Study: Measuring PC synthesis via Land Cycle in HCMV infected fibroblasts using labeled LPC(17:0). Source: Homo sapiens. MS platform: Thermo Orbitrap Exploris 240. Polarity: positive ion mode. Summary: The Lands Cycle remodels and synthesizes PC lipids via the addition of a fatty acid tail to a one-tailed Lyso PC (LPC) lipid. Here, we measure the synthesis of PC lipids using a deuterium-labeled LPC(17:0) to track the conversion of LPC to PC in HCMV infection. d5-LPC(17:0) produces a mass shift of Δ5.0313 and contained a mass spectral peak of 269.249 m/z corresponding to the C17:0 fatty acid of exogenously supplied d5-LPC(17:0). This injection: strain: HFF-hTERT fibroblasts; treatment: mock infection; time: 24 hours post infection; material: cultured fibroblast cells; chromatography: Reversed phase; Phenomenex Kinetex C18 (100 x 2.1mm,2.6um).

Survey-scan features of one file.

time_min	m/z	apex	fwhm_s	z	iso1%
7.23	1504.131	1.1e6	6	1	112
7.23	767.576	1.1e6	8	-	-
7.23	1566.148	9.4e5	6	-	-
7.23	1542.143	6.6e5	11	1	102
7.23	1493.135	5.9e5	4	-	-
7.23	493.408	4.7e5	10	-	-
7.24	1602.085	7.8e5	6	1	81
7.24	358.201	7.5e5	14	-	-
7.24	1358.837	5.4e5	6	-	-
7.24	285.298	4.6e5	6	-	-
7.24	257.267	4.4e5	22	-	-
7.25	1533.079	1.1e6	5	-	-
7.25	698.512	9.1e5	5	-	-
7.25	1582.114	8.9e5	5	-	-
7.25	891.681	8.2e5	9	-	-
7.25	418.259	7.5e5	15	-	-
7.25	1574.117	7.1e5	4	1	116
7.25	1525.105	7.0e5	6	-	-
7.25	1530.146	6.7e5	6	-	-
7.25	962.677	6.4e5	4	-	-
7.25	730.571	6.4e5	9	-	-
7.25	1578.071	6.1e5	4	-	-
7.25	826.596	6.1e5	4	-	-
7.25	1512.102	5.6e5	4	-	-
7.25	1335.852	5.6e5	5	1	115
7.25	625.518	4.9e5	4	-	-
7.26	519.139	6.7e5	3	-	-
7.26	1550.115	5.1e5	5	1	73
7.26	967.632	4.4e5	4	-	-
7.27	804.612	8.7e5	6	1	47
7.27	750.582	7.2e5	7	-	-
7.27	788.597	6.2e5	6	-	-
7.27	632.569	4.6e5	7	-	-
7.27	626.521	3.5e5	4	-	-
7.28	1581.106	1.0e6	6	-	-
7.28	1604.099	7.1e5	9	1	71
7.28	1579.077	6.6e5	7	-	-
7.28	1531.152	4.9e5	6	-	-
7.28	1500.100	4.8e5	7	1	105
7.28	1266.847	4.4e5	3	-	-
7.29	834.526	9.2e5	9	1	55
7.29	741.561	3.9e5	5	-	-
7.30	696.494	3.7e5	3	-	-
7.31	752.519	5.3e5	3	-	-
7.32	376.212	7.3e5	4	-	-
7.32	738.538	4.1e5	4	-	-
7.33	685.204	1.1e6	36	-	-
7.33	778.603	3.9e5	5	-	-
7.34	1106.756	9.0e5	6	-	-
7.34	824.539	7.3e5	4	-	-
7.34	1251.830	7.2e5	4	-	-
7.34	757.052	6.9e5	4	-	-
7.34	1128.738	4.9e5	3	-	-
7.35	862.557	5.2e5	6	-	-
7.35	585.483	4.0e5	4	-	-
7.36	778.538	1.1e6	5	1	41
7.36	425.362	9.5e5	7	-	-
7.36	807.638	8.6e5	7	-	-
7.36	746.063	7.9e5	6	-	-
7.36	1506.149	7.3e5	4	1	106
7.36	780.590	6.6e5	7	-	-
7.36	846.602	5.6e5	4	-	-
7.37	614.535	9.9e5	4	-	-
7.37	751.538	9.0e5	4	-	-
7.37	740.557	6.2e5	12	-	-
7.37	541.446	4.5e5	4	-	-
7.38	1504.069	6.6e5	2	-	-
7.38	1540.087	5.4e5	3	-	-
7.39	1531.088	5.2e5	2	-	-
7.41	841.578	1.2e6	12	-	-
7.44	1448.049	1.2e6	4	-	-
7.44	760.024	1.1e6	4	-	-
7.44	828.575	8.4e5	17	-	-
7.44	583.507	6.3e5	4	-	-
7.49	829.678	8.1e5	5	-	-
7.51	1468.073	9.7e5	3	-	-
7.52	785.085	1.2e6	7	-	-
7.53	1526.113	1.0e6	7	-	-
7.53	688.528	9.0e5	4	-	-
7.53	796.078	7.3e5	10	-	-
7.53	1621.196	7.1e5	7	-	-
7.53	756.589	6.9e5	7	-	-
7.54	1287.828	9.7e5	5	-	-
7.55	848.617	7.0e5	9	-	-
7.56	856.584	5.2e5	9	-	-
7.59	814.534	9.9e5	4	-	-
7.59	720.554	8.5e5	6	-	-
7.59	1120.772	5.9e5	7	-	-
7.60	771.636	1.1e6	5	-	-
7.60	809.084	7.3e5	7	-	-
7.61	530.441	9.6e5	26	-	-
7.61	1561.110	8.3e5	4	-	-
7.61	641.655	7.0e5	5	-	-
7.61	780.554	5.1e5	7	-	-
7.62	836.544	6.7e5	18	-	-
7.62	820.584	6.2e5	9	-	-
7.63	1528.134	1.1e6	5	1	118
7.63	1598.202	1.1e6	8	-	-
7.63	1518.089	7.4e5	3	1	72
7.63	1561.201	5.8e5	4	-	-
